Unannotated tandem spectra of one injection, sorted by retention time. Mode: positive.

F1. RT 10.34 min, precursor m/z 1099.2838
Peak m/z:
89.060 133.086 144.077 166.090 177.112 195.123 239.149 245.226 246.229 263.237 264.239 289.251 307.263 308.266 309.277 351.289 369.300 614.395 614.896 921.522 922.529 1099.277
Abund:
3 10 2 2 6 3 2 11 2 20 4 2 100 20 6 3 5 5 3 7 4 36

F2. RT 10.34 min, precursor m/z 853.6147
Peak m/z:
89.061 95.085 109.102 133.087 144.077 149.132 165.091 166.091 177.112 195.124 239.148 245.228 263.236 283.019 307.263 308.266 309.278 430.441 575.506 789.444 833.471 834.476
Abund:
8 3 3 19 3 3 9 4 10 6 6 8 12 4 100 22 6 5 4 4 9 4

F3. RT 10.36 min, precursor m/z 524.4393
Peak m/z:
88.078 97.103 137.098 148.099 165.091 166.096 167.098 177.089 191.139 192.142 193.143 205.117 429.372 522.598
Abund:
3 2 3 3 100 11 1 2 100 14 2 2 1 9

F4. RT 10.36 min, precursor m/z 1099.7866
Peak m/z:
89.060 133.087 166.090 177.112 188.103 195.125 221.139 239.150 245.226 246.231 263.237 264.239 307.263 308.267 309.277 351.288 369.300 614.393 614.899 921.526 922.527 1099.779
Abund:
4 11 2 5 3 2 3 2 10 2 21 3 100 22 7 2 4 4 4 9 5 29

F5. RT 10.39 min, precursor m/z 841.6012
Peak m/z:
89.061 95.087 133.086 144.077 165.091 177.112 195.123 239.148 245.226 263.237 307.263 308.267 309.276 416.425 559.349 789.446 790.448 833.471 838.242 838.571 838.908 841.601
Abund:
7 4 19 3 12 9 5 4 9 12 100 24 6 11 3 17 6 5 3 6 5 34

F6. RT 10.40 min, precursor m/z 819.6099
Peak m/z:
89.061 95.086 123.116 133.087 161.132 163.148 165.092 177.112 184.073 185.077 195.122 239.151 245.226 263.237 283.176 289.252 307.263 308.266 309.276 745.419 746.425 789.445
Abund:
6 3 3 25 3 3 4 11 64 6 6 5 10 12 3 3 100 23 8 8 3 4

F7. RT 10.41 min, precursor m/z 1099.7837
Peak m/z:
89.061 109.101 133.086 144.076 161.132 177.112 179.180 195.123 239.149 245.226 263.237 264.241 307.263 308.266 309.275 351.288 369.300 614.395 614.894 921.524 922.527 1099.778
Abund:
2 2 10 2 2 7 2 3 2 11 18 4 100 21 7 2 4 5 3 8 4 28

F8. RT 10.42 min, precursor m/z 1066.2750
Peak m/z:
89.060 109.102 133.086 177.112 195.124 221.138 239.149 245.227 263.237 264.241 283.176 283.264 289.255 307.264 308.266 309.279 310.282 311.294 325.274 333.281 351.289 877.498
Abund:
4 2 14 8 3 2 3 8 17 3 3 3 2 100 22 9 2 3 2 2 3 4

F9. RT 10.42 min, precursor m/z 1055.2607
Peak m/z:
89.061 109.102 133.086 177.111 195.123 221.136 239.148 245.227 263.237 264.241 283.174 283.263 289.253 307.263 308.266 309.277 311.294 325.272 333.279 351.291 833.469 1055.250
Abund:
4 2 13 6 3 2 2 10 15 3 2 3 2 100 21 8 4 2 2 3 2 24

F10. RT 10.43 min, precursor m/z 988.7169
Peak m/z:
89.061 133.086 151.098 177.113 195.122 221.139 239.149 245.227 263.236 264.242 283.174 289.252 307.263 308.266 309.276 657.369 701.392 963.621 985.326 985.664 985.993 988.710
Abund:
5 17 2 9 4 3 3 8 12 2 3 2 100 22 7 5 4 3 4 4 2 22

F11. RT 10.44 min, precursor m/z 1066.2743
Peak m/z:
89.061 133.086 177.112 195.124 221.138 239.149 245.227 263.237 264.240 283.178 283.265 289.252 307.263 308.267 309.277 310.280 311.294 333.278 335.294 351.289 369.300 877.501
Abund:
4 11 7 3 2 4 9 17 3 2 2 2 100 23 10 2 3 2 2 2 3 4

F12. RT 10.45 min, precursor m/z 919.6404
Peak m/z:
89.061 95.087 111.118 123.116 133.087 165.091 166.094 177.113 195.123 221.136 239.148 245.226 263.238 264.241 283.174 307.263 308.267 309.275 311.294 488.447 525.288 795.446
Abund:
7 2 3 2 23 8 4 10 8 3 5 8 13 3 4 100 26 7 3 4 3 2

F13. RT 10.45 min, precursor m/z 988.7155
Peak m/z:
89.061 95.086 133.087 151.098 177.113 195.123 239.148 245.226 263.237 264.241 283.175 307.263 308.266 309.274 327.201 657.369 658.374 701.392 963.619 985.318 985.664 988.709
Abund:
6 3 16 2 8 3 3 9 12 2 3 100 22 7 2 5 3 4 3 4 3 20

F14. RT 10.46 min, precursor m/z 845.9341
Peak m/z:
89.061 95.087 109.102 133.086 165.091 166.090 177.112 195.123 239.149 245.226 263.236 283.174 307.263 308.266 309.276 416.426 417.430 789.442 842.100 842.603 843.104 843.605
Abund:
9 3 4 22 21 3 10 7 5 9 11 3 100 21 5 22 6 4 25 22 10 4

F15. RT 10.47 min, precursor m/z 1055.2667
Peak m/z:
89.061 123.116 133.086 177.113 195.123 221.138 239.148 245.226 246.229 263.237 264.241 283.174 283.263 289.251 307.263 308.267 309.276 311.296 325.274 351.292 369.299 833.475
Abund:
6 2 13 7 2 2 3 9 2 17 3 2 3 2 100 19 7 3 2 3 2 3

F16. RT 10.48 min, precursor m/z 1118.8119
Peak m/z:
89.061 133.086 177.112 195.122 239.148 245.226 246.228 263.237 264.240 281.247 283.175 307.263 308.266 309.276 351.290 369.302 636.408 636.907 965.549 966.551 1114.785 1115.278
Abund:
4 13 6 3 3 10 2 18 4 2 2 100 23 7 3 4 3 3 5 3 2 3

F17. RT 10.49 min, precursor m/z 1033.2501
Peak m/z:
89.061 95.087 133.087 151.100 177.112 195.123 221.139 239.148 245.227 263.237 264.241 283.175 283.263 289.251 307.263 308.266 309.274 311.294 351.289 745.417 1029.692 1033.239
Abund:
5 2 14 2 7 2 2 3 7 12 3 3 3 3 100 22 8 4 2 4 2 23

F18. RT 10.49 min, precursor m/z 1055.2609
Peak m/z:
89.061 109.102 133.086 177.112 195.124 221.139 239.150 245.225 263.237 264.240 283.177 283.262 289.252 307.263 308.267 309.276 311.295 325.272 351.288 833.471 1053.737 1055.249
Abund:
4 2 13 6 3 2 4 7 15 3 2 2 2 100 20 6 3 2 3 3 2 22

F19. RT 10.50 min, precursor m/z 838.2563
Peak m/z:
89.061 95.086 133.087 165.091 177.112 195.123 239.150 245.227 263.238 307.263 308.267 309.277 408.417 559.347 575.504 576.507 789.446 790.447 833.471 834.618 835.118 835.624
Abund:
7 3 18 5 8 5 6 9 9 100 21 6 4 4 10 4 16 6 5 4 6 4

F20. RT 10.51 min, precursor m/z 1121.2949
Peak m/z:
89.061 109.102 133.086 166.090 177.113 195.123 239.149 245.226 263.237 264.241 281.249 289.253 307.263 308.266 309.275 351.288 369.300 636.408 636.910 965.551 966.550 1121.290
Abund:
4 2 10 2 6 3 2 9 19 5 2 3 100 23 7 3 4 3 3 7 3 28

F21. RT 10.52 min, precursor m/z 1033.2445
Peak m/z:
89.061 133.086 177.112 195.122 239.149 245.228 263.237 264.241 283.173 283.262 289.251 307.263 308.267 309.275 311.294 325.274 327.199 351.286 413.327 745.422 1029.687 1033.243
Abund:
5 13 6 2 3 8 12 3 2 4 2 100 22 8 4 2 2 2 2 3 2 23

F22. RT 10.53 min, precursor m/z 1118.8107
Peak m/z:
89.061 109.102 133.087 144.076 177.112 179.181 221.139 245.226 246.230 263.236 264.240 289.253 307.263 308.266 309.276 351.290 369.300 636.405 965.554 966.548 1114.784 1115.287
Abund:
4 2 10 2 6 2 2 9 2 18 3 2 100 21 8 3 4 3 4 2 3 3

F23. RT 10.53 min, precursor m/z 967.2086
Peak m/z:
89.061 133.086 151.096 177.113 195.123 221.137 239.148 245.226 263.236 264.242 283.175 307.263 308.266 309.275 351.291 613.340 614.342 657.367 875.571 876.573 965.679 967.197
Abund:
4 15 3 8 5 2 4 7 13 3 2 100 23 7 2 4 2 3 5 2 3 24

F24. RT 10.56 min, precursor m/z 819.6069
Peak m/z:
89.061 109.103 123.118 133.086 137.134 149.133 161.136 165.092 177.112 184.073 185.078 195.124 239.149 245.227 263.237 283.174 307.263 308.267 309.275 745.421 746.424 789.446
Abund:
7 3 3 20 2 2 3 3 10 36 4 5 4 9 13 3 100 23 6 10 4 3

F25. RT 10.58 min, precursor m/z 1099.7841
Peak m/z:
89.059 123.118 133.087 166.091 177.112 188.104 195.123 245.227 246.228 263.237 264.239 307.263 308.267 309.277 351.289 369.300 614.394 614.896 745.423 921.527 922.525 1099.777
Abund:
3 2 10 3 6 2 2 11 2 20 3 100 23 7 3 4 5 4 2 9 4 29

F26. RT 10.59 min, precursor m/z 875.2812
Peak m/z:
89.061 95.086 109.102 121.102 133.086 163.148 165.091 177.112 195.123 221.138 239.149 245.225 263.237 264.241 307.263 308.267 309.278 351.288 416.365 444.460 729.409 729.905
Abund:
8 3 3 3 22 2 6 10 8 3 5 8 11 2 100 22 6 2 2 3 3 2

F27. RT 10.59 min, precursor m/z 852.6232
Peak m/z:
89.061 95.087 133.087 144.077 165.090 166.092 175.148 177.113 195.124 221.138 239.149 245.226 263.237 283.172 307.263 308.267 309.275 428.426 569.315 789.449 833.474 834.476
Abund:
7 3 21 3 7 2 2 8 7 3 5 7 14 2 100 20 6 2 2 3 7 3

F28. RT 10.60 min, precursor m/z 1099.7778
Peak m/z:
89.061 133.087 166.090 177.112 188.103 221.139 239.151 245.227 246.233 263.237 264.241 289.253 307.264 308.267 309.277 351.289 369.301 614.393 614.897 921.522 922.529 1099.780
Abund:
4 11 2 5 2 2 2 11 3 21 3 2 100 23 9 3 4 5 3 9 4 31

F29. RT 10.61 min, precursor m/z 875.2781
Peak m/z:
89.061 109.101 123.118 133.086 134.089 137.133 149.132 165.091 166.094 177.113 195.123 221.138 239.147 245.226 263.237 307.263 308.267 309.276 444.454 446.436 549.427 751.416
Abund:
7 3 3 24 2 2 2 9 2 11 7 2 4 9 10 100 20 6 3 3 3 2

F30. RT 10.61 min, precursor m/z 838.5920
Peak m/z:
89.061 95.086 109.101 133.086 144.078 165.091 166.093 177.112 195.123 239.150 245.226 263.237 307.263 308.267 309.276 408.419 559.347 575.506 789.446 790.448 833.473 835.122
Abund:
8 4 4 18 5 5 3 8 6 5 9 12 100 24 6 3 5 6 15 5 5 6

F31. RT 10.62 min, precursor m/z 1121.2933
Peak m/z:
89.061 133.086 163.149 177.112 188.105 221.139 245.226 246.230 263.237 264.237 289.252 307.263 308.267 309.275 351.290 369.299 636.406 636.906 877.501 965.547 966.548 1121.291
Abund:
5 12 2 6 3 2 12 2 19 4 2 100 21 8 3 4 4 2 2 6 3 33

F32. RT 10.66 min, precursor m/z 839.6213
Peak m/z:
89.061 95.087 123.118 133.087 165.092 177.112 195.124 221.140 239.150 245.227 263.237 307.264 308.268 309.275 408.422 416.423 559.346 569.319 699.469 789.447 790.448 833.468
Abund:
9 3 3 20 6 8 6 3 5 9 10 100 20 5 3 4 5 3 3 17 5 5

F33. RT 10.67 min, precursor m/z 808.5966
Peak m/z:
81.072 89.061 95.086 109.102 123.119 133.087 137.133 144.076 147.118 161.134 177.112 195.123 239.148 245.227 263.237 307.263 308.266 309.277 745.421 746.421 789.445 790.446
Abund:
3 8 3 4 3 19 3 3 3 3 10 6 5 10 13 100 21 8 18 7 8 3

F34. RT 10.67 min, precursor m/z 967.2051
Peak m/z:
89.061 95.087 133.087 137.133 151.096 177.112 195.123 221.138 239.151 245.227 263.237 264.240 283.177 307.263 308.266 309.277 613.341 657.368 875.572 919.599 965.688 967.198
Abund:
6 2 16 2 2 7 3 3 3 7 11 3 2 100 19 8 5 5 3 3 3 23

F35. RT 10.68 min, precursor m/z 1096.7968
Peak m/z:
89.061 133.086 165.162 177.112 221.137 245.226 246.229 263.237 264.241 289.252 307.263 308.267 309.276 333.279 351.290 369.301 614.394 614.896 921.525 922.529 1092.773 1093.279
Abund:
4 10 2 7 2 10 2 21 4 2 100 21 7 2 3 4 5 3 8 3 2 2

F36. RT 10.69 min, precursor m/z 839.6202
Peak m/z:
89.061 95.086 123.118 133.086 161.132 165.091 177.112 195.123 239.150 245.227 263.237 289.252 307.263 308.265 309.276 408.424 416.425 559.342 699.464 789.443 790.449 833.468
Abund:
7 5 3 20 3 8 8 6 4 8 12 3 100 22 5 3 5 4 3 12 4 6

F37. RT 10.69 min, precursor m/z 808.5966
Peak m/z:
89.062 95.085 109.102 123.116 133.087 135.115 144.076 161.133 177.113 195.124 239.150 245.227 263.237 283.175 307.263 308.268 309.278 745.419 746.421 747.428 789.443 790.456
Abund:
9 3 4 3 17 3 3 2 10 6 5 8 14 4 100 20 8 17 6 3 7 3

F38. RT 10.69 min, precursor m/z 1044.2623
Peak m/z:
89.061 109.102 133.086 149.132 177.113 195.124 239.149 245.226 246.229 263.237 264.241 283.174 283.264 305.249 307.263 308.267 309.275 311.295 325.274 351.290 369.299 833.470
Abund:
3 2 14 2 5 4 3 9 2 18 3 3 4 2 100 23 8 4 2 2 2 3

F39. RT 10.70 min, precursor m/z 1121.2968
Peak m/z:
89.061 133.086 166.091 177.113 188.103 239.151 245.227 263.237 264.240 281.248 283.176 289.252 307.263 308.267 309.278 351.291 369.302 636.409 636.911 965.547 966.556 1121.291
Abund:
3 12 3 6 2 2 11 21 4 3 2 2 100 23 5 3 4 3 3 6 3 36

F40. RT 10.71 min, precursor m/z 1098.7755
Peak m/z:
89.061 133.086 144.078 166.091 177.112 188.103 195.124 245.227 246.231 263.237 264.242 307.263 308.266 309.278 351.291 369.301 614.393 614.895 789.447 921.526 922.526 1098.777
Abund:
4 10 2 2 7 2 2 10 2 20 4 100 21 6 2 5 5 4 2 9 4 31

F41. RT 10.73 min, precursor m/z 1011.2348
Peak m/z:
89.061 133.086 177.113 195.123 239.148 245.225 263.237 264.243 283.263 305.245 307.263 308.266 309.277 311.293 351.288 413.325 701.391 745.425 1007.652 1008.660 1009.688 1011.227
Abund:
4 13 7 2 3 7 13 4 2 3 100 20 6 2 3 2 3 3 7 6 4 23

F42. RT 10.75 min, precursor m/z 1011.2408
Peak m/z:
89.061 133.086 177.112 195.122 239.150 245.226 246.231 263.236 264.241 283.176 307.263 308.266 309.274 311.294 351.293 413.328 701.394 745.422 1007.654 1008.651 1009.673 1011.226
Abund:
4 11 6 2 3 7 2 11 2 3 100 24 6 3 2 2 4 2 6 5 3 25

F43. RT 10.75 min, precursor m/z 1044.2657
Peak m/z:
89.061 133.086 165.163 177.112 195.123 239.148 245.227 263.237 264.240 283.173 283.263 289.254 307.263 308.267 309.278 311.297 325.275 333.280 351.293 369.304 833.474 834.480
Abund:
4 11 2 6 3 3 9 16 3 2 2 2 100 20 9 4 3 2 2 2 4 2

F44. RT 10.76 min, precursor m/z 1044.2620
Peak m/z:
89.061 109.101 133.086 151.149 161.133 177.113 195.124 221.139 239.149 245.226 263.237 264.240 283.176 283.262 307.263 308.266 309.276 311.294 325.275 351.290 369.299 833.473
Abund:
4 3 13 2 2 7 3 3 2 9 15 3 2 3 100 22 9 3 2 3 2 3

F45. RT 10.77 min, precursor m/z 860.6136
Peak m/z:
89.061 95.086 123.118 133.087 165.091 166.093 177.112 195.123 239.147 245.226 263.237 307.264 308.267 309.279 430.441 431.445 436.454 833.478 857.138 857.630 857.920 858.805
Abund:
7 3 4 20 19 3 10 6 3 9 11 100 24 5 15 4 5 3 8 4 3 6

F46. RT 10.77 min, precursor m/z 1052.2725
Peak m/z:
89.061 109.101 133.087 177.113 195.123 221.139 245.227 246.231 263.237 264.240 289.252 307.264 308.267 309.277 310.282 311.295 325.273 351.289 369.298 570.366 833.472 834.479
Abund:
3 2 12 6 2 2 9 2 19 4 2 100 21 7 2 2 2 2 2 2 5 2

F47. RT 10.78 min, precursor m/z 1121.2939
Peak m/z:
89.061 133.086 177.113 195.123 239.149 245.226 246.229 263.236 264.240 281.248 283.174 289.253 307.263 308.267 309.274 351.287 369.299 636.406 636.908 965.547 966.556 1121.290
Abund:
3 9 5 2 2 12 2 17 3 2 3 2 100 23 6 2 4 4 2 5 2 38

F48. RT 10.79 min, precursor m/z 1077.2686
Peak m/z:
89.061 95.086 133.087 166.091 177.112 179.179 188.102 239.150 245.227 263.236 264.241 307.263 308.267 309.276 369.301 592.381 592.879 701.391 745.419 877.499 878.498 1077.265
Abund:
3 2 9 2 6 2 2 2 9 21 4 100 21 8 4 5 3 3 2 12 5 50

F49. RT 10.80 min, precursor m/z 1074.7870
Peak m/z:
89.061 133.086 144.077 166.091 177.112 195.124 221.137 245.227 246.229 263.237 264.240 307.263 308.268 309.275 351.288 369.301 592.382 592.882 701.392 745.421 877.500 878.498
Abund:
3 9 2 2 6 2 2 10 2 19 4 100 20 7 2 4 5 2 2 2 8 4

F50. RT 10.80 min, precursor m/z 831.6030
Peak m/z:
89.060 95.087 109.101 133.086 144.077 147.118 161.131 165.091 166.094 177.113 195.121 245.225 263.238 307.263 308.266 309.276 385.383 402.409 403.413 745.421 789.447 790.449
Abund:
8 4 4 18 3 3 3 22 4 9 4 9 12 100 20 6 8 18 5 3 18 7

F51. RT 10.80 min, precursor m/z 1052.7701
Peak m/z:
89.061 133.086 177.112 195.124 221.140 239.146 245.227 246.230 263.238 264.240 283.174 289.254 307.263 308.267 309.276 311.294 333.281 351.289 369.300 570.369 833.473 834.474
Abund:
3 14 6 2 2 2 9 3 21 4 2 2 100 23 7 3 2 2 3 3 5 3

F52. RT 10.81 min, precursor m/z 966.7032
Peak m/z:
89.060 133.086 135.117 137.132 177.112 195.124 239.152 245.226 263.236 264.239 281.248 283.176 307.263 308.268 309.276 351.289 613.343 657.363 919.593 920.602 964.650 966.696
Abund:
5 14 2 2 6 4 2 8 13 3 2 3 100 22 7 2 5 4 2 2 2 32

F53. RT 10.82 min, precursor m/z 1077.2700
Peak m/z:
89.061 133.087 163.149 166.091 177.113 188.104 195.122 245.226 246.230 263.237 264.240 289.254 307.263 308.267 309.275 351.288 369.300 592.382 592.883 877.497 878.503 1077.265
Abund:
4 10 2 3 5 2 2 9 3 21 4 2 100 21 6 2 5 5 4 10 4 57

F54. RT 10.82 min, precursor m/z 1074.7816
Peak m/z:
89.061 133.086 161.133 166.090 177.112 188.103 210.115 245.227 246.230 263.237 264.241 307.263 308.267 309.275 325.275 333.279 351.290 369.300 592.380 592.880 877.500 878.500
Abund:
3 10 2 2 6 2 2 11 2 17 5 100 21 6 2 2 3 5 6 4 10 4

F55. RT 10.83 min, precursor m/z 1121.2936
Peak m/z:
89.061 123.117 133.086 177.111 188.104 195.126 245.226 263.237 264.241 281.249 283.174 307.264 308.266 309.277 325.275 351.288 369.299 636.410 877.491 965.548 966.542 1121.290
Abund:
4 2 12 5 2 2 11 20 5 2 3 100 24 6 2 3 3 3 3 6 2 42

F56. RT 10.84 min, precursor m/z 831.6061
Peak m/z:
89.061 95.087 123.117 133.087 149.131 151.148 165.091 166.092 177.113 195.123 239.149 245.225 263.236 307.263 308.267 309.272 385.381 402.410 403.412 745.421 789.446 790.448
Abund:
7 3 3 23 3 5 20 4 8 5 3 9 12 100 21 6 8 17 5 4 19 6

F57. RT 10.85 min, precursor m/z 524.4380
Peak m/z:
88.078 95.083 109.104 137.098 148.094 165.092 166.094 167.100 177.089 191.139 192.142 193.143 205.124 522.594
Abund:
4 1 1 2 3 100 8 1 2 87 11 1 4 6

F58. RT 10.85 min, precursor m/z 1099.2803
Peak m/z:
89.061 109.102 133.086 177.113 179.180 188.104 245.226 246.231 263.238 264.240 281.249 307.264 308.267 309.274 351.293 369.301 614.396 614.896 789.451 921.528 922.533 1099.279
Abund:
4 2 10 5 2 3 11 2 23 4 2 100 21 6 3 5 5 3 2 8 4 48

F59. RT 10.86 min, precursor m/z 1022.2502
Peak m/z:
89.061 133.086 177.112 195.124 221.139 239.151 245.225 263.237 264.241 283.175 283.262 289.253 305.248 307.263 308.266 309.276 311.294 325.274 335.295 351.287 657.370 789.445
Abund:
4 12 6 3 2 3 8 14 3 2 3 2 2 100 23 6 5 2 2 3 2 4

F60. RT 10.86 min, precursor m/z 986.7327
Peak m/z:
89.061 123.118 133.086 177.113 195.124 239.149 245.227 246.229 263.237 264.241 281.246 283.173 283.262 305.245 307.263 308.268 309.276 413.324 482.322 657.368 701.394 963.625
Abund:
4 2 14 7 3 3 7 2 11 2 2 2 2 2 100 23 6 3 2 5 4 4

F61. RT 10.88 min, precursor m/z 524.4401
Peak m/z:
83.089 88.076 137.096 148.095 149.098 165.091 166.094 167.100 177.088 191.139 192.142 205.121 522.600
Abund:
2 4 3 2 2 100 13 1 1 83 9 5 5

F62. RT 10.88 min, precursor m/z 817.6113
Peak m/z:
89.061 95.087 109.101 133.086 135.115 161.133 177.111 184.074 195.121 221.139 239.149 245.227 263.238 307.263 308.267 309.276 537.331 537.831 745.422 746.424 789.444 790.448
Abund:
7 4 4 22 5 4 9 25 5 3 5 10 14 100 21 6 5 3 18 6 10 3

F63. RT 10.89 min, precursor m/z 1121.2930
Peak m/z:
89.061 133.087 144.076 177.113 188.104 195.123 239.146 245.226 263.237 264.242 281.249 283.174 307.263 308.268 309.276 351.290 369.300 636.405 877.494 965.550 966.563 1121.291
Abund:
4 10 2 6 3 2 2 12 18 5 3 2 100 22 6 2 4 3 2 6 2 42

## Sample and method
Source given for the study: food metagenome
Mass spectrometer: maXis
Sample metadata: method: C18 reverse phase UHPLC, ESI positive, Bruker maXis impact HD; extract: ethanol-water (9:1); setting: liquid; food category: beverage_nonalcoholic; material: beverage
Data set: GFOP - Food - Beverage - Data set 1
